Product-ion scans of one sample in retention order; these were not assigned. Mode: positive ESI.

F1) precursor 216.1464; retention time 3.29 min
<mz>83.053 120.047 130.067 132.081 145.049 146.065 147.075 156.067 158.061 159.070 160.075 161.075 172.079 174.977 186.074 187.120</mz>
<intensity>3 8 7 5 3 3 3 4 4 100 19 3 10 5 5 4</intensity>

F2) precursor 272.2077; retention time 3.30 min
<mz>120.075 130.074 159.068 160.066 172.080 184.077 185.088 186.088 187.102 198.096 202.097 207.050 263.040 270.186 272.206</mz>
<intensity>7 12 25 7 30 33 11 8 11 5 6 8 7 31 100</intensity>

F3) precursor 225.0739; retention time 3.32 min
<mz>120.054 146.064 152.050 153.051 170.057 171.054 179.063 180.064 181.075 184.072 197.073 207.057 208.060</mz>
<intensity>2 4 13 2 3 3 100 22 3 3 8 30 10</intensity>

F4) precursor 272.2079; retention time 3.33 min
<mz>83.058 145.049 148.074 154.067 158.064 159.070 160.066 168.082 169.100 172.077 175.066 179.060 183.073 184.076 188.071 198.096 200.111 202.104 219.012 231.970 270.194 272.206</mz>
<intensity>8 7 9 10 6 40 11 19 8 15 10 8 10 7 7 21 7 10 8 7 23 100</intensity>

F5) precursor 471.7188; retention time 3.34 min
<mz>86.094 183.148 186.118 196.056 213.128 227.180 229.159 247.050 248.053 255.028 288.067 289.005 298.144 317.153 339.204 358.174 361.063 389.142 390.084 391.081 453.219 457.149</mz>
<intensity>8 9 6 8 6 6 10 100 13 6 9 6 6 9 7 7 7 7 22 6 8 7</intensity>

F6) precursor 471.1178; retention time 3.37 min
<mz>120.040 129.109 154.122 175.087 190.034 201.014 227.074 244.168 246.096 247.054 248.053 260.171 265.060 314.096 361.173 396.990 409.160 448.199</mz>
<intensity>6 5 6 11 6 7 7 5 8 100 32 9 7 4 9 10 9 7</intensity>

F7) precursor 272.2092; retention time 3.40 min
<mz>102.100 141.070 146.057 152.025 159.073 160.068 168.091 172.081 173.090 175.062 176.067 184.079 185.087 186.088 188.098 199.103 228.152 229.161 232.136 243.090 256.038 270.187</mz>
<intensity>15 10 10 18 88 46 15 30 27 28 13 91 41 18 16 11 11 9 16 11 13 100</intensity>

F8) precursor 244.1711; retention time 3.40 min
<mz>130.069 154.044 158.065 159.074 162.060 168.083 170.064 172.078 175.054 184.083 185.083 186.093 187.051 188.072 196.075 199.067 200.075 212.119 222.127 229.097 244.175</mz>
<intensity>9 5 21 52 6 20 6 17 10 14 7 20 7 7 7 6 6 7 8 6 100</intensity>

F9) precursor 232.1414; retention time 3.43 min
<mz>93.073 103.055 130.070 133.049 148.074 158.062 159.070 160.066 162.057 172.073 173.082 175.065 186.092 187.100 214.126 230.154 232.138</mz>
<intensity>8 7 13 14 6 29 100 7 32 25 13 34 25 5 9 7 96</intensity>

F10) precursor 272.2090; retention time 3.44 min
<mz>125.107 159.073 160.074 168.083 172.079 173.080 175.090 183.069 184.077 185.081 186.093 188.076 198.091 199.094 200.111 201.086 214.098 225.139 236.007 270.187</mz>
<intensity>16 46 20 22 56 30 20 17 68 51 26 27 24 20 25 24 17 16 21 100</intensity>

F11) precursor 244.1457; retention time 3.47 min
<mz>91.055 132.051 145.049 146.066 147.060 158.061 159.071 160.074 162.057 163.068 172.078 174.063 175.070 176.077 183.070 184.079 198.120 199.949 208.041 211.105 212.114 216.100</mz>
<intensity>9 8 9 21 23 25 100 19 44 9 24 14 27 9 19 19 8 8 10 12 28 22</intensity>

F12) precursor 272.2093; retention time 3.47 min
<mz>120.061 140.035 146.057 158.060 159.072 160.069 164.982 168.074 169.084 172.075 173.083 179.071 183.070 184.080 185.083 186.098 187.102 188.071 198.100 209.866 240.137 270.188</mz>
<intensity>13 9 11 11 100 12 16 7 16 41 25 9 8 74 17 14 8 10 9 7 8 94</intensity>

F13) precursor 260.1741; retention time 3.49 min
<mz>130.067 146.062 147.065 149.059 156.083 158.062 159.071 162.058 163.057 172.077 175.065 176.065 184.072 185.085 186.081 188.074 189.076 198.097 200.109 202.083 242.165 258.154</mz>
<intensity>5 12 11 2 4 5 28 14 4 9 100 9 4 4 8 10 9 3 3 6 2 8</intensity>

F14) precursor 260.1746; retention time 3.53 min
<mz>81.066 146.060 147.070 148.074 158.067 159.071 160.082 162.057 163.061 172.082 173.079 175.066 176.072 186.092 188.076 189.081 190.087 198.094 202.082 203.098 239.052 258.164</mz>
<intensity>3 12 23 6 6 66 5 35 7 30 5 100 18 16 18 8 4 7 5 5 3 7</intensity>

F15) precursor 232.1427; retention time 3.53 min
<mz>146.061 147.073 148.074 156.051 159.068 161.070 172.081 175.066 176.067 186.082 188.074 194.018 230.156</mz>
<intensity>14 25 14 12 12 15 10 100 43 8 20 9 15</intensity>

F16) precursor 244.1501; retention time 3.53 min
<mz>77.038 93.067 107.086 130.067 143.083 145.057 147.073 158.063 159.071 160.078 161.043 172.076 176.067 179.057 183.070 184.081 185.081 186.063 188.115 197.105 201.077 212.103</mz>
<intensity>11 12 11 11 21 14 20 16 100 15 13 37 14 14 14 34 22 38 12 11 12 27</intensity>

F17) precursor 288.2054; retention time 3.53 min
<mz>104.054 110.074 120.047 121.097 127.118 158.060 159.074 160.074 162.058 172.080 173.076 175.068 183.070 184.078 186.088 188.071 198.091 199.112 245.141 270.190 271.192 286.181</mz>
<intensity>12 12 14 12 13 13 42 21 21 37 12 38 46 25 22 20 29 14 12 100 22 71</intensity>

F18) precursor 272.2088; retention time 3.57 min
<mz>95.082 128.046 146.065 150.059 156.075 157.080 159.071 160.075 168.086 172.076 173.082 175.062 176.067 184.076 185.086 186.086 190.026 198.091 199.106 214.088 241.077 270.188</mz>
<intensity>8 10 8 8 16 10 100 25 24 24 14 34 10 84 57 12 10 10 8 8 8 89</intensity>

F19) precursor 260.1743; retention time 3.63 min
<mz>104.054 110.858 146.063 147.070 158.064 159.069 160.073 161.081 162.059 172.078 173.083 175.066 176.068 184.076 185.084 186.093 188.073 189.077 198.095 199.094 200.079 258.160</mz>
<intensity>4 4 13 23 9 57 11 4 15 11 4 100 22 10 7 14 29 8 18 5 3 10</intensity>

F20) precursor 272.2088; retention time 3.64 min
<mz>123.118 158.056 159.071 160.076 162.056 168.085 169.092 172.076 173.086 175.065 182.097 184.075 185.086 186.094 196.074 199.094 204.107 205.055 214.116 229.173 269.165 270.186</mz>
<intensity>5 5 64 12 4 10 5 34 7 9 4 57 23 29 4 5 5 6 5 6 5 100</intensity>

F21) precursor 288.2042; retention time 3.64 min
<mz>146.065 147.071 158.066 159.070 160.076 162.052 163.072 172.079 173.084 175.064 176.076 184.078 186.096 188.080 196.079 198.092 202.091 268.172 270.189 271.189 272.185 286.184</mz>
<intensity>13 13 39 100 23 12 10 68 26 22 17 54 22 11 13 24 18 13 100 28 13 59</intensity>

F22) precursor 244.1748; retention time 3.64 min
<mz>130.067 133.049 133.955 144.046 146.062 147.068 158.064 159.072 160.073 169.084 172.077 173.081 174.054 175.067 176.067 182.080 184.076 186.093 188.070 199.103 206.079 242.152</mz>
<intensity>8 10 9 5 24 6 15 100 25 9 43 8 12 37 6 6 43 8 12 10 8 17</intensity>

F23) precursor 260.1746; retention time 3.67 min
<mz>130.069 132.044 133.057 146.060 147.069 158.062 159.069 160.077 162.058 172.082 174.055 175.065 176.069 183.071 184.076 185.080 186.089 188.071 189.081 198.091 199.100 258.153</mz>
<intensity>11 4 4 12 26 8 51 6 8 17 4 100 24 8 5 4 19 36 6 10 4 10</intensity>

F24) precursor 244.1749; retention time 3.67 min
<mz>130.059 132.051 146.065 147.074 156.083 159.073 160.075 162.064 172.080 173.094 174.060 175.069 176.067 177.066 183.070 184.082 185.085 188.076 199.094 214.135 242.151 244.173</mz>
<intensity>3 2 3 5 3 37 8 3 20 5 7 8 3 3 3 8 10 3 4 2 8 100</intensity>

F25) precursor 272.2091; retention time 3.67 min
<mz>143.083 156.086 158.056 159.071 160.073 161.035 168.091 172.074 173.078 175.069 181.109 184.076 185.087 186.094 187.087 198.097 200.102 202.100 238.107 240.137 245.151 270.189</mz>
<intensity>3 4 7 56 11 4 5 19 10 10 3 34 32 11 5 8 4 5 3 4 3 100</intensity>

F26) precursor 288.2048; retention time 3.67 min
<mz>131.070 147.076 154.075 155.078 158.060 159.073 160.082 162.064 172.076 175.066 176.077 184.077 185.081 186.082 188.076 198.092 202.096 226.125 270.185 271.190 272.173 286.182</mz>
<intensity>12 11 19 10 36 91 17 13 24 40 14 28 11 15 33 64 12 19 100 24 26 78</intensity>

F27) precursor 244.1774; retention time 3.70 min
<mz>118.072 120.040 130.067 131.072 139.094 146.059 158.064 159.071 160.076 161.075 162.058 168.094 172.077 173.084 174.809 175.064 182.063 184.078 185.083 186.086 209.045 242.152</mz>
<intensity>4 5 17 8 6 8 8 100 22 4 5 8 49 5 4 6 7 14 10 13 8 13</intensity>

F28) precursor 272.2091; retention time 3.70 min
<mz>92.067 105.070 109.107 130.081 144.069 146.062 159.071 160.076 162.058 168.078 171.071 172.080 173.083 175.069 184.078 185.086 186.091 187.076 188.084 198.094 206.152 270.187</mz>
<intensity>7 8 6 6 6 11 76 20 8 9 6 83 14 27 70 41 21 6 13 11 6 100</intensity>

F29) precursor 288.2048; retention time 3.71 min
<mz>116.051 132.051 147.062 156.083 158.060 159.069 160.073 162.057 172.076 175.067 183.073 184.076 186.091 188.071 198.096 199.097 200.091 240.137 268.170 270.190 272.168 286.184</mz>
<intensity>11 11 13 12 19 97 32 35 26 41 13 72 16 23 48 15 14 15 14 96 20 100</intensity>

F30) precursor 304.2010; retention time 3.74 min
<mz>146.072 159.072 160.074 164.082 168.082 172.077 175.065 186.054 188.074 196.074 199.099 209.081 214.117 216.100 227.094 238.126 262.090 263.113 284.159 286.179 287.181 302.225</mz>
<intensity>5 9 10 5 5 5 10 10 20 7 6 9 6 6 7 5 7 12 6 100 9 6</intensity>

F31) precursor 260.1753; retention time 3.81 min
<mz>144.048 146.060 147.072 158.063 159.071 160.075 162.058 163.065 172.079 173.082 174.060 175.067 176.070 184.076 186.093 187.097 188.074 189.074 198.093 200.109 214.126 258.159</mz>
<intensity>9 17 18 20 100 20 32 4 34 13 7 98 22 5 53 5 25 5 6 10 9 7</intensity>

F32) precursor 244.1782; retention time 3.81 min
<mz>131.064 146.065 154.057 158.071 159.070 160.077 161.084 167.076 168.083 170.061 172.078 173.087 174.057 175.063 184.078 185.086 186.060 198.090 199.120 210.032 228.142 242.161</mz>
<intensity>5 6 3 4 100 13 7 3 3 7 26 7 5 29 18 10 10 7 5 3 3 23</intensity>

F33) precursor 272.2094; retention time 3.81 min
<mz>120.047 130.066 146.065 158.072 159.070 160.075 160.146 162.065 168.083 172.077 173.084 175.066 184.078 185.086 186.091 187.097 188.080 194.000 196.083 198.092 255.141 270.186</mz>
<intensity>5 3 3 7 100 14 3 4 17 50 12 7 43 25 15 6 3 3 4 10 3 83</intensity>

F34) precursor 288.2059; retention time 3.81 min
<mz>130.067 158.067 159.071 160.077 162.059 171.074 172.077 173.085 174.055 175.065 183.081 184.077 185.083 186.094 188.076 189.081 198.093 199.101 216.107 270.188 271.190 286.182</mz>
<intensity>3 9 44 9 5 2 10 4 3 5 3 17 5 5 2 3 15 6 3 100 16 21</intensity>

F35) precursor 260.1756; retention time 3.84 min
<mz>116.050 130.067 144.048 146.062 147.071 158.064 159.070 160.073 162.057 172.078 173.083 175.066 176.069 183.071 184.077 186.094 187.097 188.073 189.081 198.094 200.106 258.161</mz>
<intensity>5 10 5 14 15 16 100 11 30 30 5 87 15 5 6 40 5 30 5 9 5 6</intensity>

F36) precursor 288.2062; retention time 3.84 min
<mz>145.055 146.060 158.062 159.073 160.075 162.058 171.069 172.079 174.079 175.067 176.070 183.072 184.078 185.085 186.084 188.070 198.092 200.099 226.119 270.188 271.190 286.182</mz>
<intensity>3 4 6 48 15 8 7 9 4 21 4 7 12 5 9 8 11 6 4 100 19 33</intensity>

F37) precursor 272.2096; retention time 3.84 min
<mz>104.054 140.050 157.080 158.062 159.070 160.074 161.079 168.086 170.063 171.062 172.078 173.082 175.065 178.060 183.076 184.078 185.085 186.094 198.094 207.839 224.097 270.189</mz>
<intensity>2 3 3 6 66 17 2 3 2 3 57 9 11 3 3 57 40 17 13 3 3 100</intensity>

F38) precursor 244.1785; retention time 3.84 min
<mz>92.049 120.054 130.070 144.084 145.057 146.059 158.064 159.071 160.075 161.075 169.092 172.078 173.084 174.093 175.064 183.070 184.077 185.076 186.082 193.087 198.094 242.151</mz>
<intensity>5 8 8 12 5 13 5 100 22 5 5 55 17 8 64 6 38 14 10 6 8 29</intensity>

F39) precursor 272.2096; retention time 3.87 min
<mz>130.066 143.087 158.060 159.070 160.074 168.085 171.070 172.078 173.082 174.079 175.062 176.084 178.057 184.078 185.084 186.090 187.096 199.099 200.110 202.106 239.131 270.187</mz>
<intensity>4 4 6 75 12 9 2 53 14 4 11 2 4 53 39 17 4 3 4 4 3 100</intensity>

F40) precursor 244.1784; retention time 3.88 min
<mz>105.042 132.044 145.049 146.064 147.075 156.086 159.070 160.072 162.050 168.079 169.084 172.078 173.084 175.067 184.079 185.085 186.089 187.067 188.066 190.087 228.132 242.153</mz>
<intensity>4 4 5 4 4 3 100 13 4 3 4 53 13 17 40 26 11 5 3 3 4 23</intensity>

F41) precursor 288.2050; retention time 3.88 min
<mz>98.063 146.058 151.107 158.062 159.071 160.074 162.056 164.068 172.077 175.062 176.070 183.071 184.076 185.088 186.087 198.093 199.090 202.086 216.116 268.172 270.186 286.183</mz>
<intensity>7 14 7 19 67 25 18 9 30 47 24 30 45 7 34 47 14 13 6 13 26 100</intensity>

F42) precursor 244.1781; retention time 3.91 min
<mz>130.067 146.064 158.064 159.070 160.075 168.081 169.083 172.078 173.081 174.092 175.066 184.078 185.083 186.085 200.109 242.154</mz>
<intensity>6 2 5 100 17 8 3 28 12 2 3 69 30 12 2 38</intensity>

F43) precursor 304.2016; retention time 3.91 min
<mz>95.082 126.064 131.057 132.038 146.057 147.067 159.075 168.091 172.081 176.075 184.085 185.085 186.058 188.068 205.092 212.110 239.782 285.185 286.182 287.183 288.176 302.170</mz>
<intensity>8 10 6 6 7 11 8 8 9 7 6 6 19 9 6 6 7 12 100 17 7 10</intensity>

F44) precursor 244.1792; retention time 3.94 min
<mz>130.069 158.062 159.071 160.074 172.078 173.083 175.066 184.076 186.067</mz>
<intensity>3 7 100 19 40 10 2 2 2</intensity>

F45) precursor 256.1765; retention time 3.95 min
<mz>120.047 130.074 132.088 133.064 146.057 159.071 162.055 172.077 174.051 175.066 181.109 184.078 185.085 186.060 188.071 189.078 196.093 198.096 199.102 200.093 211.095 254.184</mz>
<intensity>11 17 13 10 8 55 10 43 14 50 11 20 17 100 38 10 14 16 22 9 14 14</intensity>

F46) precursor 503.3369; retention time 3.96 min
<mz>135.123 183.122 207.049 211.092 212.106 229.076 244.172 245.173 258.198 260.165 261.183 266.161 283.123 291.126 303.156 426.105 440.072</mz>
<intensity>8 8 4 5 5 6 100 27 6 72 6 5 6 6 4 5 5</intensity>

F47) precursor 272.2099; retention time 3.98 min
<mz>145.056 147.072 150.043 156.089 159.069 160.078 162.055 168.084 169.084 172.078 173.085 175.066 176.075 183.067 184.077 185.086 186.091 187.094 188.084 198.093 200.111 270.188</mz>
<intensity>2 2 2 2 100 12 5 4 3 42 7 11 3 3 51 28 19 4 3 9 4 74</intensity>

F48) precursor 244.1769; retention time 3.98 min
<mz>120.047 131.072 133.056 158.056 159.069 160.077 164.066 172.079 174.089 175.062 184.077 186.061 187.059 188.071 193.113 201.077 211.058 226.086 242.152</mz>
<intensity>17 11 11 15 100 18 13 76 13 62 23 49 10 23 17 11 12 12 14</intensity>

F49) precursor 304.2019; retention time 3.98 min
<mz>133.052 144.048 146.064 158.060 159.068 162.057 172.081 174.057 175.064 176.071 183.069 184.074 185.088 186.065 188.072 198.093 212.113 240.137 268.169 286.183 287.190 288.185</mz>
<intensity>4 4 9 7 30 8 4 4 10 10 8 8 5 6 6 13 6 5 4 100 27 8</intensity>

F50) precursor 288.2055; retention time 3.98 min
<mz>144.053 146.061 147.071 158.059 159.070 160.080 161.083 162.058 172.078 174.053 175.067 176.070 183.067 184.074 185.084 186.058 188.075 189.079 198.092 212.106 240.142 286.184</mz>
<intensity>9 23 9 14 77 12 6 16 35 10 63 7 9 20 28 47 17 13 48 8 11 100</intensity>

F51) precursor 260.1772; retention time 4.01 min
<mz>116.052 130.067 144.047 146.063 147.071 158.063 159.071 160.074 162.058 163.060 172.079 173.084 175.066 176.071 186.094 187.097 188.074 189.080 200.110 214.125 242.156</mz>
<intensity>2 7 7 9 12 19 100 15 28 3 38 6 50 11 52 7 12 3 6 6 4</intensity>

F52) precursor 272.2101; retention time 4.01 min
<mz>120.050 130.071 146.061 158.060 159.070 160.074 162.058 168.082 172.079 173.082 174.082 175.069 183.070 184.078 185.085 186.091 187.097 198.097 199.104 270.188</mz>
<intensity>2 6 3 5 81 13 4 12 43 8 3 10 4 56 53 21 4 4 4 100</intensity>

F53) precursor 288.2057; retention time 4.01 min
<mz>106.066 146.059 156.080 158.060 159.069 160.071 162.058 172.076 174.053 175.066 176.072 178.082 184.079 185.086 186.075 188.071 189.080 198.094 199.095 212.111 271.197 286.182</mz>
<intensity>9 25 14 16 100 13 29 34 12 59 25 9 51 14 9 14 11 52 21 21 9 94</intensity>

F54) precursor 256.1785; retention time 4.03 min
<mz>105.031 119.082 130.154 144.084 146.062 147.075 159.071 160.085 162.060 172.079 173.089 174.058 175.066 184.079 185.081 186.065 187.059 188.069 202.089 203.052 214.135 242.159</mz>
<intensity>8 8 9 9 22 13 100 9 11 26 8 37 71 25 14 46 11 35 22 10 11 10</intensity>

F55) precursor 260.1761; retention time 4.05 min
<mz>130.068 133.055 146.062 147.071 148.073 158.062 159.071 160.073 162.056 172.078 173.086 174.059 175.066 176.070 186.088 188.073 189.079 200.105 202.089 214.123 258.170</mz>
<intensity>3 3 16 21 4 6 33 4 13 10 2 3 100 19 14 23 6 3 2 2 2</intensity>

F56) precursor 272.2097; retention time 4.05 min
<mz>130.064 141.063 145.053 146.059 158.064 159.071 160.072 162.055 168.082 172.079 173.083 174.063 175.065 176.067 184.077 185.086 186.089 187.088 198.092 199.099 212.108 270.188</mz>
<intensity>3 2 3 8 7 100 8 5 11 54 17 2 10 2 57 42 23 4 8 4 5 99</intensity>

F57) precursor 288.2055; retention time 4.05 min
<mz>130.068 145.051 146.065 147.070 158.063 159.070 160.076 162.057 172.080 173.082 175.067 176.072 184.078 185.086 186.089 188.072 198.093 199.100 200.093 212.116 226.120 286.182</mz>
<intensity>6 7 16 14 20 58 17 42 21 9 71 10 23 13 27 16 37 11 7 9 7 100</intensity>

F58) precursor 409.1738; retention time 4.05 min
<mz>122.024 153.032 158.024 166.048 170.996 173.044 199.049 208.069 276.163 277.096 289.112 321.082 323.095 326.726 376.053 379.162 401.691</mz>
<intensity>69 52 73 56 63 48 48 56 56 44 100 54 50 56 69 54 52</intensity>

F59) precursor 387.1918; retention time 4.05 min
<mz>91.055 93.072 95.051 99.051 105.072 107.079 112.049 119.054 120.061 121.066 143.068 163.080 243.100 253.088 257.130 271.082 272.201 277.171 313.216 331.107 333.978 349.018</mz>
<intensity>6 15 4 5 100 4 5 7 6 21 6 6 6 6 6 5 7 5 5 4 5 4</intensity>

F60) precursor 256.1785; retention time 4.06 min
<mz>98.974 116.045 123.033 130.074 146.066 147.072 155.073 159.071 160.075 172.079 175.064 176.070 184.082 185.088 186.058 188.071 190.087 198.096 200.069 202.091 231.980 242.156</mz>
<intensity>5 5 5 4 23 10 5 27 4 10 68 9 14 11 100 11 4 10 11 4 6 5</intensity>

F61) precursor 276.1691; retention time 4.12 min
<mz>104.060 146.062 147.069 158.071 159.071 160.075 162.056 172.078 173.079 175.065 176.066 186.096 187.094 188.073 189.079 192.070 200.108 202.088 203.088 230.125 273.204 274.186</mz>
<intensity>4 6 27 4 23 16 7 5 4 72 15 7 6 23 5 4 4 13 4 6 16 100</intensity>

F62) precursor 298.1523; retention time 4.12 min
<mz>136.044 145.042 146.072 159.070 160.074 168.083 171.071 172.076 173.080 174.060 176.075 183.070 184.073 185.076 188.071 197.066 198.091 210.092 224.107 226.125 244.224 296.201</mz>
<intensity>12 11 14 53 14 12 12 100 23 13 10 12 11 10 14 16 14 10 11 12 9 19</intensity>

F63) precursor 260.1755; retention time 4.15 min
<mz>130.067 146.063 147.071 148.073 174.058 175.066 176.069 186.058 188.073 189.079 258.161</mz>
<intensity>3 16 24 3 2 100 18 4 29 7 3</intensity>

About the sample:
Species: Pseudomonas aeruginosa
Acquired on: microTOF LC
Study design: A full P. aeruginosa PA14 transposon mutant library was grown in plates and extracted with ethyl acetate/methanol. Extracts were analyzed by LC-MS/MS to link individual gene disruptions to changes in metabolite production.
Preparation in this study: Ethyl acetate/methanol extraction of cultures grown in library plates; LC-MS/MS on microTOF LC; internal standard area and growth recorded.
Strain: PA14
Genotype: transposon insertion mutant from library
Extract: ethyl acetate/methanol
Title: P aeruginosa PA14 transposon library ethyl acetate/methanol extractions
